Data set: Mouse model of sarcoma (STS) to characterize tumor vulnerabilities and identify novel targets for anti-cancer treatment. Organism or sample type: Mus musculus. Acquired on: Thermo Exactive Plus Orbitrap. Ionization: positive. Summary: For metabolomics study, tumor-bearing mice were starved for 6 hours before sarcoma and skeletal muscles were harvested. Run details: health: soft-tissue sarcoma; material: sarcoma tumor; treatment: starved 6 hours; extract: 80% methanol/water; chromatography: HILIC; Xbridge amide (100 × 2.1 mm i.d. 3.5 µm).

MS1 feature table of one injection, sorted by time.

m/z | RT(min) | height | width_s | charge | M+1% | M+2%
155.043 | 8.04 | 2.1e5 | 10 | - | - | -
173.021 | 8.04 | 1.7e5 | 8 | - | - | -
174.149 | 8.04 | 1.5e5 | 7 | - | - | -
160.074 | 8.04 | 1.1e5 | 7 | - | - | -
74.024 | 8.04 | 8.4e4 | 7 | - | - | -
204.098 | 8.04 | 5.4e4 | 5 | - | - | -
229.130 | 8.04 | 5.4e4 | 4 | - | - | -
402.056 | 8.04 | 4.4e4 | 8 | - | - | -
70.029 | 8.04 | 2.3e4 | 6 | - | - | -
116.071 | 8.06 | 4.8e5 | 8 | - | - | -
115.087 | 8.06 | 3.8e5 | 6 | - | - | -
114.055 | 8.06 | 3.4e5 | 8 | - | - | -
177.100 | 8.06 | 1.8e5 | 6 | - | - | -
141.066 | 8.06 | 1.3e5 | 6 | - | - | -
524.151 | 8.06 | 1.3e5 | 7 | - | - | -
163.071 | 8.06 | 1.0e5 | 6 | - | - | -
164.092 | 8.06 | 6.5e4 | 5 | - | - | -
158.093 | 8.06 | 5.1e4 | 6 | - | - | -
481.109 | 8.06 | 4.8e4 | 8 | - | - | -
98.060 | 8.06 | 2.6e4 | 7 | - | - | -
124.025 | 8.08 | 5.0e5 | 59 | - | - | -
101.060 | 8.08 | 4.3e5 | 7 | - | - | -
110.071 | 8.08 | 3.0e5 | 4 | - | - | -
182.115 | 8.08 | 2.7e5 | 6 | - | - | -
70.065 | 8.08 | 2.2e5 | 7 | - | - | -
97.028 | 8.08 | 1.6e5 | 6 | - | - | -
448.167 | 8.08 | 1.0e5 | 6 | - | - | -
133.097 | 8.08 | 9.4e4 | 6 | - | - | -
214.059 | 8.08 | 7.9e4 | 7 | - | - | -
114.074 | 8.08 | 6.8e4 | 6 | - | - | -
83.049 | 8.08 | 6.2e4 | 5 | - | - | -
335.064 | 8.08 | 6.2e4 | 13 | - | - | -
560.231 | 8.08 | 4.8e4 | 6 | - | - | -
159.865 | 8.08 | 4.1e4 | 6 | - | - | -
142.035 | 8.10 | 2.5e5 | 15 | - | - | -
145.050 | 8.10 | 2.1e5 | 6 | - | - | -
401.215 | 8.10 | 1.8e5 | 6 | 1 | 16 | -
183.086 | 8.10 | 1.2e5 | 6 | - | - | -
159.113 | 8.10 | 5.7e4 | 12 | - | - | -
307.173 | 8.10 | 5.5e4 | 7 | - | - | -
129.055 | 8.10 | 5.0e4 | 6 | - | - | -
167.049 | 8.10 | 4.9e4 | 20 | - | - | -
96.044 | 8.10 | 3.9e4 | 8 | - | - | -
111.044 | 8.10 | 3.8e4 | 11 | - | - | -
365.106 | 8.12 | 2.0e5 | 9 | 1 | 14 | -
342.140 | 8.12 | 1.5e5 | 9 | - | - | -
163.060 | 8.12 | 1.3e5 | 7 | - | - | -
164.008 | 8.12 | 1.1e5 | 17 | - | - | -
435.161 | 8.12 | 1.1e5 | 7 | 1 | 29 | -
323.145 | 8.12 | 1.1e5 | 6 | - | - | -
386.240 | 8.12 | 9.2e4 | 9 | - | - | -
177.958 | 8.12 | 8.8e4 | 20 | - | - | -
91.054 | 8.12 | 4.1e4 | 20 | - | - | -
136.931 | 8.14 | 1.1e5 | 20 | - | - | -
218.125 | 8.14 | 8.1e4 | 6 | - | - | -
102.968 | 8.14 | 3.5e4 | 15 | - | - | -
279.072 | 8.14 | 3.2e4 | 9 | - | - | -
484.143 | 8.14 | 3.0e4 | 6 | - | - | -
126.066 | 8.14 | 2.9e4 | 19 | - | - | -
174.128 | 8.14 | 2.8e4 | 13 | - | - | -
222.001 | 8.14 | 2.2e4 | 11 | - | - | -
358.594 | 8.16 | 1.5e5 | 6 | 2 | 23 | -
716.181 | 8.16 | 9.8e4 | 6 | - | - | -
104.104 | 8.16 | 9.2e4 | 11 | - | - | -
213.124 | 8.16 | 8.7e4 | 10 | - | - | -
132.066 | 8.16 | 7.3e4 | 4 | - | - | -
156.070 | 8.16 | 6.7e4 | 8 | - | - | -
171.088 | 8.16 | 5.4e4 | 6 | - | - | -
367.198 | 8.16 | 4.8e4 | 5 | - | - | -
288.129 | 8.16 | 4.1e4 | 5 | - | - | -
118.098 | 8.16 | 3.2e4 | 10 | - | - | -
279.160 | 8.16 | 2.9e4 | 13 | - | - | -
203.007 | 8.16 | 2.9e4 | 21 | - | - | -
298.097 | 8.16 | 2.5e4 | 18 | - | - | -
450.019 | 8.16 | 2.4e4 | 13 | - | - | -
190.119 | 8.18 | 2.4e5 | 6 | - | - | -
149.024 | 8.18 | 1.7e5 | 66 | - | - | -
247.094 | 8.18 | 7.3e4 | 9 | - | - | -
160.097 | 8.18 | 7.0e4 | 11 | - | - | -
111.055 | 8.18 | 6.2e4 | 22 | - | - | -
313.144 | 8.18 | 4.7e4 | 27 | - | - | -
112.051 | 8.18 | 4.2e4 | 15 | - | - | -
219.018 | 8.18 | 3.8e4 | 5 | - | - | -
132.127 | 8.18 | 3.6e4 | 13 | - | - | -
273.120 | 8.18 | 3.4e4 | 13 | - | - | -
192.160 | 8.18 | 3.4e4 | 13 | - | - | -
370.118 | 8.18 | 3.3e4 | 6 | - | - | -
130.087 | 8.18 | 3.1e4 | 22 | - | - | -
315.167 | 8.18 | 2.8e4 | 5 | - | - | -
145.076 | 8.18 | 2.8e4 | 14 | - | - | -
184.046 | 8.18 | 2.6e4 | 11 | - | - | -
120.081 | 8.18 | 2.4e4 | 15 | - | - | -
110.075 | 8.18 | 2.4e4 | 14 | - | - | -
244.129 | 8.18 | 2.3e4 | 9 | - | - | -
198.097 | 8.20 | 2.5e5 | 5 | - | - | -
204.123 | 8.20 | 2.2e5 | 16 | - | - | -
279.039 | 8.20 | 1.6e5 | 6 | - | - | -
83.060 | 8.20 | 1.5e5 | 14 | - | - | -
157.074 | 8.20 | 1.3e5 | 14 | - | - | -
263.062 | 8.20 | 1.2e5 | 5 | - | - | -
249.156 | 8.20 | 1.1e5 | 13 | - | - | -
127.123 | 8.20 | 7.1e4 | 20 | - | - | -
132.085 | 8.20 | 6.1e4 | 11 | - | - | -
343.161 | 8.20 | 6.0e4 | 6 | - | - | -
244.067 | 8.20 | 5.7e4 | 5 | - | - | -
260.044 | 8.20 | 5.6e4 | 5 | - | - | -
243.074 | 8.20 | 5.3e4 | 15 | - | - | -
132.095 | 8.20 | 5.2e4 | 9 | - | - | -
157.097 | 8.20 | 5.0e4 | 13 | - | - | -
132.087 | 8.20 | 4.9e4 | 11 | - | - | -
128.018 | 8.20 | 4.7e4 | 28 | - | - | -
111.068 | 8.20 | 4.3e4 | 6 | - | - | -
122.081 | 8.20 | 4.2e4 | 18 | - | - | -
85.076 | 8.20 | 4.1e4 | 19 | - | - | -
578.417 | 8.20 | 3.3e4 | 13 | - | - | -
504.125 | 8.20 | 3.0e4 | 10 | - | - | -
189.087 | 8.20 | 2.9e4 | 6 | - | - | -
120.966 | 8.20 | 2.8e4 | 18 | - | - | -
237.028 | 8.20 | 2.6e4 | 5 | - | - | -
118.090 | 8.20 | 2.5e4 | 8 | - | - | -
532.121 | 8.20 | 2.5e4 | 11 | - | - | -
147.113 | 8.20 | 2.4e4 | 13 | - | - | -
85.084 | 8.20 | 2.4e4 | 10 | - | - | -
110.067 | 8.20 | 2.3e4 | 11 | - | - | -
134.117 | 8.20 | 2.2e4 | 11 | - | - | -
133.074 | 8.22 | 4.8e5 | 10 | 1 | 5 | -
229.119 | 8.22 | 3.7e5 | 8 | 1 | 11 | -
178.059 | 8.22 | 2.4e5 | 14 | - | - | -
136.062 | 8.22 | 1.9e5 | 19 | - | - | -
263.147 | 8.22 | 1.3e5 | 13 | - | - | -
236.150 | 8.22 | 9.9e4 | 26 | - | - | -
288.203 | 8.22 | 9.3e4 | 10 | - | - | -
310.177 | 8.22 | 8.0e4 | 9 | - | - | -
100.076 | 8.22 | 7.9e4 | 28 | - | - | -
117.102 | 8.22 | 7.5e4 | 13 | - | - | -
180.087 | 8.22 | 6.6e4 | 6 | - | - | -
367.140 | 8.22 | 5.9e4 | 10 | - | - | -
90.091 | 8.22 | 5.7e4 | 13 | - | - | -
125.000 | 8.22 | 5.7e4 | 20 | - | - | -
288.119 | 8.22 | 5.3e4 | 9 | - | - | -
185.071 | 8.22 | 5.2e4 | 22 | - | - | -
172.153 | 8.22 | 5.1e4 | 21 | - | - | -
286.140 | 8.22 | 4.9e4 | 8 | - | - | -
346.197 | 8.22 | 4.4e4 | 10 | - | - | -
162.149 | 8.22 | 4.2e4 | 21 | - | - | -
213.160 | 8.22 | 3.3e4 | 11 | - | - | -
124.059 | 8.22 | 3.2e4 | 19 | - | - | -
306.243 | 8.22 | 2.9e4 | 15 | - | - | -
172.072 | 8.22 | 2.9e4 | 11 | - | - | -
165.114 | 8.22 | 2.8e4 | 11 | - | - | -
103.095 | 8.22 | 2.7e4 | 11 | - | - | -
253.148 | 8.22 | 2.4e4 | 10 | - | - | -
175.108 | 8.22 | 2.3e4 | 8 | - | - | -
387.011 | 8.22 | 2.2e4 | 13 | - | - | -
132.072 | 8.24 | 2.4e5 | 15 | - | - | -
266.124 | 8.24 | 1.7e5 | 8 | 1 | 11 | -
213.098 | 8.24 | 1.4e5 | 6 | - | - | -
181.029 | 8.24 | 1.3e5 | 28 | - | - | -
152.048 | 8.24 | 1.3e5 | 15 | - | - | -
141.084 | 8.24 | 9.4e4 | 6 | - | - | -
150.090 | 8.24 | 8.2e4 | 5 | - | - | -
156.071 | 8.24 | 7.2e4 | 13 | - | - | -
195.968 | 8.24 | 4.9e4 | 14 | - | - | -
85.065 | 8.24 | 4.1e4 | 14 | - | - | -
173.103 | 8.24 | 3.1e4 | 13 | - | - | -
148.004 | 8.24 | 2.4e4 | 10 | - | - | -
156.086 | 8.24 | 2.4e4 | 9 | - | - | -
141.139 | 8.24 | 2.4e4 | 11 | - | - | -
249.064 | 8.24 | 2.2e4 | 11 | - | - | -
115.095 | 8.24 | 2.2e4 | 16 | - | - | -
206.056 | 8.27 | 5.2e5 | 13 | 1 | 5 | -
309.130 | 8.27 | 2.7e5 | 8 | 1 | 13 | -
315.143 | 8.27 | 1.3e5 | 11 | - | - | -
184.067 | 8.27 | 9.7e4 | 11 | - | - | -
222.029 | 8.27 | 8.3e4 | 13 | - | - | -
292.083 | 8.27 | 6.0e4 | 5 | - | - | -
257.125 | 8.27 | 5.3e4 | 7 | - | - | -
101.008 | 8.27 | 5.1e4 | 16 | - | - | -
574.320 | 8.27 | 4.7e4 | 5 | - | - | -
238.093 | 8.27 | 4.0e4 | 5 | - | - | -
331.111 | 8.27 | 3.3e4 | 6 | - | - | -
399.347 | 8.27 | 2.7e4 | 14 | - | - | -
170.033 | 8.27 | 2.3e4 | 11 | - | - | -
205.127 | 8.27 | 2.3e4 | 11 | - | - | -
168.077 | 8.27 | 2.2e4 | 11 | - | - | -
166.087 | 8.27 | 2.2e4 | 11 | - | - | -
208.133 | 8.27 | 2.2e4 | 14 | - | - | -
142.035 | 8.29 | 5.3e5 | 15 | 1 | 5 | 14
158.013 | 8.29 | 2.8e5 | 15 | 1 | 6 | -
128.082 | 8.29 | 1.1e5 | 14 | - | - | -
252.108 | 8.29 | 9.2e4 | 7 | - | - | -
204.087 | 8.29 | 7.3e4 | 10 | - | - | -
142.948 | 8.29 | 7.1e4 | 11 | - | - | -
259.104 | 8.29 | 6.1e4 | 8 | - | - | -
97.991 | 8.29 | 5.3e4 | 15 | - | - | -
301.151 | 8.29 | 5.2e4 | 8 | - | - | -
179.991 | 8.29 | 4.1e4 | 13 | - | - | -
262.051 | 8.29 | 3.7e4 | 10 | - | - | -
99.979 | 8.29 | 3.4e4 | 20 | - | - | -
349.100 | 8.29 | 3.3e4 | 11 | - | - | -
154.942 | 8.29 | 3.1e4 | 13 | - | - | -
74.071 | 8.29 | 3.0e4 | 14 | - | - | -
88.022 | 8.29 | 2.9e4 | 9 | - | - | -
126.055 | 8.29 | 2.9e4 | 9 | - | - | -
394.087 | 8.29 | 2.8e4 | 5 | - | - | -
221.020 | 8.29 | 2.7e4 | 15 | - | - | -
365.174 | 8.29 | 2.6e4 | 9 | - | - | -
371.316 | 8.29 | 2.5e4 | 14 | - | - | -
283.149 | 8.29 | 2.4e4 | 19 | - | - | -
151.097 | 8.29 | 2.3e4 | 11 | - | - | -
200.041 | 8.29 | 2.2e4 | 8 | - | - | -
127.026 | 8.29 | 2.2e4 | 16 | - | - | -
116.986 | 8.31 | 1.7e5 | 16 | - | - | -
435.161 | 8.31 | 1.4e5 | 7 | - | - | -
120.102 | 8.31 | 1.3e5 | 11 | - | - | -
304.162 | 8.31 | 8.9e4 | 5 | - | - | -
154.045 | 8.31 | 4.7e4 | 11 | - | - | -
138.055 | 8.31 | 3.7e4 | 14 | - | - | -
155.974 | 8.31 | 3.4e4 | 14 | - | - | -
149.056 | 8.31 | 2.9e4 | 7 | - | - | -
100.024 | 8.31 | 2.8e4 | 11 | - | - | -
131.095 | 8.31 | 2.4e4 | 15 | - | - | -
243.176 | 8.33 | 1.7e5 | 13 | - | - | -
126.092 | 8.33 | 1.2e5 | 6 | - | - | -
125.107 | 8.33 | 8.8e4 | 14 | - | - | -
82.014 | 8.33 | 5.5e4 | 15 | - | - | -
372.188 | 8.33 | 5.1e4 | 5 | - | - | -
116.082 | 8.33 | 4.9e4 | 9 | - | - | -
142.134 | 8.33 | 4.2e4 | 13 | - | - | -
104.992 | 8.33 | 3.9e4 | 14 | - | - | -
148.108 | 8.33 | 2.9e4 | 10 | - | - | -
95.060 | 8.35 | 2.9e5 | 5 | - | - | -
475.203 | 8.35 | 2.3e5 | 5 | - | - | -
276.156 | 8.35 | 1.5e5 | 5 | - | - | -
285.156 | 8.35 | 1.4e5 | 4 | - | - | -
384.151 | 8.35 | 1.3e5 | 4 | - | - | -
575.161 | 8.35 | 9.9e4 | 5 | - | - | -
260.197 | 8.35 | 9.6e4 | 17 | - | - | -
187.127 | 8.35 | 8.7e4 | 28 | - | - | -
111.068 | 8.35 | 5.9e4 | 8 | - | - | -
184.085 | 8.35 | 3.0e4 | 10 | - | - | -
97.040 | 8.35 | 2.5e4 | 14 | - | - | -
180.077 | 8.37 | 3.2e5 | 7 | - | - | -
114.061 | 8.37 | 1.7e5 | 6 | - | - | -
138.066 | 8.37 | 1.2e5 | 6 | - | - | -
143.118 | 8.37 | 1.1e5 | 11 | - | - | -
82.052 | 8.37 | 8.8e4 | 9 | - | - | -
192.077 | 8.37 | 6.5e4 | 7 | - | - | -
424.196 | 8.39 | 4.9e5 | 12 | 1 | 15 | -
489.220 | 8.39 | 3.9e5 | 5 | - | - | -
164.082 | 8.39 | 3.4e5 | 6 | - | - | -
83.060 | 8.39 | 3.0e5 | 6 | - | - | -
93.045 | 8.39 | 2.9e5 | 8 | - | - | -
253.096 | 8.39 | 2.4e5 | 6 | - | - | -
152.082 | 8.39 | 2.3e5 | 7 | - | - | -
166.097 | 8.39 | 1.3e5 | 6 | - | - | -
503.235 | 8.41 | 5.2e5 | 6 | 1 | 19 | -
589.177 | 8.41 | 3.2e5 | 8 | 1 | 15 | -
252.114 | 8.41 | 2.8e5 | 6 | - | - | -
150.103 | 8.41 | 2.1e5 | 7 | - | - | -
97.076 | 8.41 | 2.0e5 | 7 | - | - | -
223.119 | 8.41 | 1.7e5 | 6 | - | - | -
323.120 | 8.41 | 1.6e5 | 8 | - | - | -
112.555 | 8.41 | 1.5e5 | 8 | - | - | -
336.140 | 8.41 | 1.4e5 | 8 | - | - | -
687.469 | 8.41 | 1.1e5 | 9 | 1 | 36 | -
125.071 | 8.41 | 1.0e5 | 12 | - | - | -
235.169 | 8.41 | 1.0e5 | 16 | - | - | -
179.130 | 8.41 | 9.7e4 | 8 | - | - | -
152.567 | 8.41 | 9.6e4 | 6 | - | - | -
72.043 | 8.41 | 5.6e4 | 7 | - | - | -
95.060 | 8.43 | 5.2e5 | 7 | 1 | 11 | -
194.093 | 8.43 | 4.7e5 | 7 | - | - | -
180.114 | 8.43 | 2.6e5 | 7 | - | - | -
255.145 | 8.43 | 2.6e5 | 9 | - | - | -
339.098 | 8.43 | 1.9e5 | 8 | - | - | -
213.101 | 8.43 | 1.8e5 | 5 | - | - | -
81.044 | 8.43 | 1.3e5 | 7 | - | - | -
171.090 | 8.43 | 9.1e4 | 9 | - | - | -
154.073 | 8.43 | 6.8e4 | 7 | - | - | -
487.166 | 8.45 | 4.2e5 | 7 | - | - | -
373.153 | 8.45 | 4.0e5 | 5 | - | - | -
372.199 | 8.45 | 1.9e5 | 12 | - | - | -
358.209 | 8.45 | 1.9e5 | 11 | - | - | -
745.299 | 8.45 | 1.7e5 | 5 | - | - | -
149.047 | 8.45 | 1.2e5 | 7 | - | - | -
279.077 | 8.45 | 1.1e5 | 5 | - | - | -
158.053 | 8.45 | 8.0e4 | 8 | - | - | -
85.029 | 8.47 | 5.3e5 | 7 | - | - | -
97.029 | 8.47 | 3.7e5 | 7 | - | - | -
145.050 | 8.47 | 2.4e5 | 7 | - | - | -
505.178 | 8.47 | 2.2e5 | 7 | - | - | -
127.039 | 8.47 | 1.9e5 | 8 | - | - | -
163.060 | 8.47 | 1.2e5 | 6 | - | - | -
501.159 | 8.47 | 5.9e4 | 8 | - | - | -
70.065 | 8.49 | 3.0e5 | 6 | 1 | 9 | -
527.159 | 8.49 | 3.0e5 | 7 | 1 | 18 | -
318.203 | 8.49 | 2.4e5 | 9 | - | - | -
219.134 | 8.49 | 1.9e5 | 7 | - | - | -
482.199 | 8.49 | 1.6e5 | 6 | - | - | -
350.059 | 8.49 | 7.7e4 | 22 | - | - | -
189.135 | 8.49 | 7.3e4 | 11 | - | - | -
125.025 | 8.49 | 7.1e4 | 9 | - | - | -
603.154 | 8.49 | 6.5e4 | 5 | - | - | -
297.088 | 8.49 | 4.6e4 | 5 | - | - | -
313.144 | 8.49 | 4.2e4 | 26 | - | - | -
120.066 | 8.49 | 4.2e4 | 22 | - | - | -
138.600 | 8.49 | 4.1e4 | 5 | - | - | -
102.091 | 8.51 | 4.1e5 | 24 | 1 | 5 | -
174.088 | 8.51 | 3.3e5 | 7 | 1 | 6 | -
258.111 | 8.51 | 2.9e5 | 7 | - | - | -
133.074 | 8.51 | 2.1e5 | 6 | - | - | -
274.187 | 8.51 | 1.9e5 | 7 | - | - | -
243.176 | 8.51 | 1.6e5 | 6 | 2 | 28 | -
150.078 | 8.51 | 1.6e5 | 5 | - | - | -
206.055 | 8.51 | 1.5e5 | 20 | - | - | -
276.167 | 8.51 | 1.0e5 | 4 | - | - | -
252.144 | 8.51 | 9.7e4 | 6 | - | - | -
241.032 | 8.51 | 9.0e4 | 11 | - | - | -
164.129 | 8.51 | 7.7e4 | 9 | - | - | -
261.156 | 8.51 | 7.1e4 | 6 | - | - | -
127.123 | 8.51 | 7.1e4 | 25 | - | - | -
348.071 | 8.51 | 7.1e4 | 25 | - | - | -
314.208 | 8.51 | 6.8e4 | 6 | - | - | -
134.118 | 8.51 | 6.8e4 | 9 | - | - | -
177.958 | 8.51 | 6.7e4 | 9 | - | - | -
102.066 | 8.51 | 5.9e4 | 25 | - | - | -
761.588 | 8.51 | 5.2e4 | 5 | - | - | -
146.118 | 8.51 | 5.2e4 | 9 | - | - | -
140.995 | 8.51 | 5.0e4 | 25 | - | - | -
142.134 | 8.51 | 4.3e4 | 7 | - | - | -
299.209 | 8.51 | 4.0e4 | 8 | - | - | -
133.061 | 8.51 | 3.4e4 | 15 | - | - | -
131.095 | 8.51 | 2.7e4 | 5 | - | - | -
159.077 | 8.51 | 2.7e4 | 15 | - | - | -
758.569 | 8.51 | 2.4e4 | 12 | - | - | -
508.003 | 8.51 | 2.2e4 | 21 | - | - | -
120.081 | 8.51 | 2.2e4 | 22 | - | - | -
98.984 | 8.53 | 4.3e5 | 22 | - | - | -
112.087 | 8.53 | 4.0e5 | 27 | 1 | 6 | -
84.081 | 8.53 | 2.9e5 | 24 | 1 | 6 | -
116.071 | 8.53 | 1.1e5 | 26 | - | - | -
128.082 | 8.53 | 7.4e4 | 25 | - | - | -
225.016 | 8.53 | 6.6e4 | 24 | - | - | -
82.014 | 8.53 | 6.4e4 | 25 | - | - | -
85.076 | 8.53 | 4.6e4 | 26 | - | - | -
173.021 | 8.53 | 4.5e4 | 25 | - | - | -
139.098 | 8.53 | 4.4e4 | 5 | - | - | -
207.006 | 8.53 | 4.4e4 | 19 | - | - | -
154.045 | 8.53 | 4.0e4 | 6 | - | - | -
146.093 | 8.53 | 4.0e4 | 6 | - | - | -
148.108 | 8.53 | 3.9e4 | 6 | - | - | -
82.998 | 8.53 | 3.8e4 | 9 | - | - | -
157.097 | 8.53 | 3.7e4 | 8 | - | - | -
162.149 | 8.53 | 3.4e4 | 25 | - | - | -
128.101 | 8.53 | 3.4e4 | 8 | - | - | -
142.087 | 8.53 | 2.9e4 | 7 | - | - | -
176.103 | 8.53 | 2.8e4 | 18 | - | - | -
76.039 | 8.53 | 2.7e4 | 22 | - | - | -
138.049 | 8.53 | 2.5e4 | 22 | - | - | -
125.028 | 8.53 | 2.4e4 | 12 | - | - | -
116.082 | 8.53 | 2.3e4 | 9 | - | - | -
126.022 | 8.55 | 4.9e5 | 21 | - | - | -
223.075 | 8.55 | 6.7e4 | 9 | - | - | -
187.001 | 8.55 | 5.9e4 | 24 | - | - | -
85.065 | 8.55 | 4.0e4 | 26 | - | - | -
91.054 | 8.55 | 4.0e4 | 25 | - | - | -
246.170 | 8.55 | 3.7e4 | 26 | - | - | -
261.037 | 8.55 | 3.7e4 | 22 | - | - | -
156.082 | 8.55 | 3.4e4 | 20 | - | - | -
848.441 | 8.55 | 3.2e4 | 18 | - | - | -
306.243 | 8.55 | 3.0e4 | 22 | - | - | -
383.071 | 8.55 | 2.9e4 | 7 | - | - | -
399.348 | 8.55 | 2.8e4 | 25 | - | - | -
230.158 | 8.55 | 2.7e4 | 22 | - | - | -
90.091 | 8.55 | 2.6e4 | 21 | - | - | -
143.995 | 8.55 | 2.5e4 | 22 | - | - | -
113.107 | 8.55 | 2.4e4 | 24 | - | - | -
371.316 | 8.55 | 2.4e4 | 22 | - | - | -
276.156 | 8.57 | 2.8e5 | 9 | 1 | 13 | -
246.181 | 8.57 | 1.4e5 | 13 | 1 | 10 | -
128.046 | 8.57 | 9.2e4 | 55 | - | - | -
248.160 | 8.57 | 5.2e4 | 7 | - | - | -
846.656 | 8.57 | 4.1e4 | 6 | - | - | -
155.082 | 8.57 | 4.0e4 | 24 | - | - | -
333.177 | 8.57 | 3.7e4 | 6 | - | - | -
136.048 | 8.57 | 3.7e4 | 22 | - | - | -
172.153 | 8.57 | 3.6e4 | 27 | - | - | -
148.061 | 8.57 | 3.6e4 | 24 | - | - | -
322.993 | 8.57 | 3.1e4 | 22 | - | - | -
156.070 | 8.57 | 3.1e4 | 8 | - | - | -
793.008 | 8.57 | 2.5e4 | 7 | - | - | -
849.296 | 8.57 | 2.4e4 | 7 | - | - | -
260.186 | 8.57 | 2.4e4 | 20 | - | - | -
122.081 | 8.59 | 4.6e5 | 8 | - | - | -
143.082 | 8.59 | 2.0e5 | 24 | - | - | -
254.117 | 8.59 | 6.9e4 | 8 | - | - | -
846.799 | 8.59 | 5.9e4 | 11 | - | - | -
304.162 | 8.59 | 4.7e4 | 7 | - | - | -
846.727 | 8.59 | 4.1e4 | 11 | - | - | -
